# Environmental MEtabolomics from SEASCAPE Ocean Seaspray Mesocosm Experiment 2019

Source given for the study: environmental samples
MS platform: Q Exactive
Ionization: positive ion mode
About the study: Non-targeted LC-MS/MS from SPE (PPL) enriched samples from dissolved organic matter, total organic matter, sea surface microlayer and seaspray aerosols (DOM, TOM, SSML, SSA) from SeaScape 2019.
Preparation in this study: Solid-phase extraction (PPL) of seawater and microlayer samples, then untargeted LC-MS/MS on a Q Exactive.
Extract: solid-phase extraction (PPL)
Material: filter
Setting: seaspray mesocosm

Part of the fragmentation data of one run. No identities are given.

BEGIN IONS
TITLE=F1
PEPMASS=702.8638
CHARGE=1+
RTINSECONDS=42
226.951 100
158.964 65
90.976 32
END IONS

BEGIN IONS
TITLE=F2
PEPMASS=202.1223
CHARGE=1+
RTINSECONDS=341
202.122 100
174.091 14
END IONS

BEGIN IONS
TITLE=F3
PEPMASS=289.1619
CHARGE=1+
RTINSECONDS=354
289.161 100
271.151 93
257.135 50
219.090 6
201.079 3
END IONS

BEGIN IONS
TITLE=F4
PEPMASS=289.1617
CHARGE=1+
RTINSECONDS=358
289.162 97
271.151 100
257.136 56
219.090 2
END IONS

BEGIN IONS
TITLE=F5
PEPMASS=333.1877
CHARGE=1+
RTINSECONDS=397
333.188 58
316.181 13
315.177 100
END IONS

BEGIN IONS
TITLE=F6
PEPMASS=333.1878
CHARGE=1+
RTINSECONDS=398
333.188 59
316.181 13
315.178 100
END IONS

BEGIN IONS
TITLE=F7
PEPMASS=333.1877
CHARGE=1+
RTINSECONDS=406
333.188 57
316.181 13
315.177 100
END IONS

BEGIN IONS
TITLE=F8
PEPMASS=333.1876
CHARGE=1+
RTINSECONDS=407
333.188 58
316.181 13
315.177 100
END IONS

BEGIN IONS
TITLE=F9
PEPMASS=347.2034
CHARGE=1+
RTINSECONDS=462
347.206 56
329.193 64
315.177 100
288.171 3
END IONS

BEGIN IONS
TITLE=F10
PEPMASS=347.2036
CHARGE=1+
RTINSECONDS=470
347.204 62
329.193 100
315.178 41
END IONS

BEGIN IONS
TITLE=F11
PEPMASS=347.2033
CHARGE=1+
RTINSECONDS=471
347.204 60
329.193 100
315.177 32
END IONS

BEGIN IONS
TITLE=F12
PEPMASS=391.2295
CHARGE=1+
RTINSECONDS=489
391.230 44
374.223 17
373.219 100
END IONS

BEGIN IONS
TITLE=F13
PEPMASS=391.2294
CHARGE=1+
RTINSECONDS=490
391.230 43
374.223 17
373.219 100
END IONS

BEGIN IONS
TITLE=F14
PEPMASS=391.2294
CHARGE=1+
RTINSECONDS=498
391.230 42
374.222 17
373.219 100
END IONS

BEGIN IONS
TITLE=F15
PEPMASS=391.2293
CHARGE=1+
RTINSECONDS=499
391.230 43
374.223 17
373.220 100
END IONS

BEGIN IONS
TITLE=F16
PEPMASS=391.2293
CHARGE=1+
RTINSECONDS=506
391.230 43
374.223 17
373.219 100
END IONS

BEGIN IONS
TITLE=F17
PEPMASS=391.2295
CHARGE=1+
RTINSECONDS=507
391.230 44
374.223 17
373.219 100
END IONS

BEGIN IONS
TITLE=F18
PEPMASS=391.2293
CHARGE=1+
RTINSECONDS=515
391.230 43
374.223 16
373.219 100
END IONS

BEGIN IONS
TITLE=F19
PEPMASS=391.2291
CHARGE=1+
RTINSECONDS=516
391.230 43
374.222 16
373.219 100
END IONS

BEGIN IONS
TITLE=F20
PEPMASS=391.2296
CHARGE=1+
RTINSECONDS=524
391.230 45
374.223 13
373.219 100
END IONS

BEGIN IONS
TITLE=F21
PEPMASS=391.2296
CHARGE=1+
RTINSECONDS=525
391.230 45
374.222 12
373.219 100
END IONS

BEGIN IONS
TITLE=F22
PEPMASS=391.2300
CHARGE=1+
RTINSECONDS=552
391.227 94
373.219 100
333.214 4
332.212 2
END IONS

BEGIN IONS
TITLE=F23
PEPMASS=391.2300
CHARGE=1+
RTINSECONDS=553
391.226 100
373.219 72
333.214 5
332.212 3
END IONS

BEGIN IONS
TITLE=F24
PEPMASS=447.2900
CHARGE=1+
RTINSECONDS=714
447.292 100
446.280 55
END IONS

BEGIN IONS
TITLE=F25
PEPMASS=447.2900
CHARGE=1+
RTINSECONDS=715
447.292 100
138.957 1
END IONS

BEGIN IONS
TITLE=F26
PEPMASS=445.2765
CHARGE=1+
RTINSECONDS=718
445.277 100
END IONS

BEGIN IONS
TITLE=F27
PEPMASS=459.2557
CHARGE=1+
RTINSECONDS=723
459.256 46
388.238 15
387.235 100
END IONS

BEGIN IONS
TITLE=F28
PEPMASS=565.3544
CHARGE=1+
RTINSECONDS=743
565.354 100
548.348 10
547.344 69
374.222 2
END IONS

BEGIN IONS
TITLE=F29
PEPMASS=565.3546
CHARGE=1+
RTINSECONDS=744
565.355 100
548.347 11
547.344 66
END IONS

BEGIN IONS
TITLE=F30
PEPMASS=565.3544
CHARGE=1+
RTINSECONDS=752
565.355 100
548.348 10
547.344 74
END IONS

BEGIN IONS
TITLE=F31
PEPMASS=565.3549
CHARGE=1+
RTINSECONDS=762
565.355 100
548.347 9
547.344 69
END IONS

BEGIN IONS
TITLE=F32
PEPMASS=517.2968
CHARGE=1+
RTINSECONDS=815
517.297 46
446.280 10
445.277 100
END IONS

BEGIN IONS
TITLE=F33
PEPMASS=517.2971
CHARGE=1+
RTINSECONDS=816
517.297 51
446.280 12
445.276 100
END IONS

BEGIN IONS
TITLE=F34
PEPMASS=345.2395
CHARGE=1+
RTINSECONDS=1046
345.239 100
327.228 1
END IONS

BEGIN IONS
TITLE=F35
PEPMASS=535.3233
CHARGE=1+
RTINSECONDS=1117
535.323 81
332.212 13
331.209 100
END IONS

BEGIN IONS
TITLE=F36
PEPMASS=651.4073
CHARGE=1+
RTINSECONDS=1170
651.408 54
448.296 19
447.293 100
END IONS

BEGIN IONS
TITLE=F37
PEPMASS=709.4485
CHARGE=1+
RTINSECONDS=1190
709.448 58
506.337 17
505.334 100
END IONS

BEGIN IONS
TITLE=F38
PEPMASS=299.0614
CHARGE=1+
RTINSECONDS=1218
270.197 90
253.194 60
243.173 71
197.132 80
187.111 74
159.117 84
123.116 100
109.101 86
105.036 76
95.085 76
END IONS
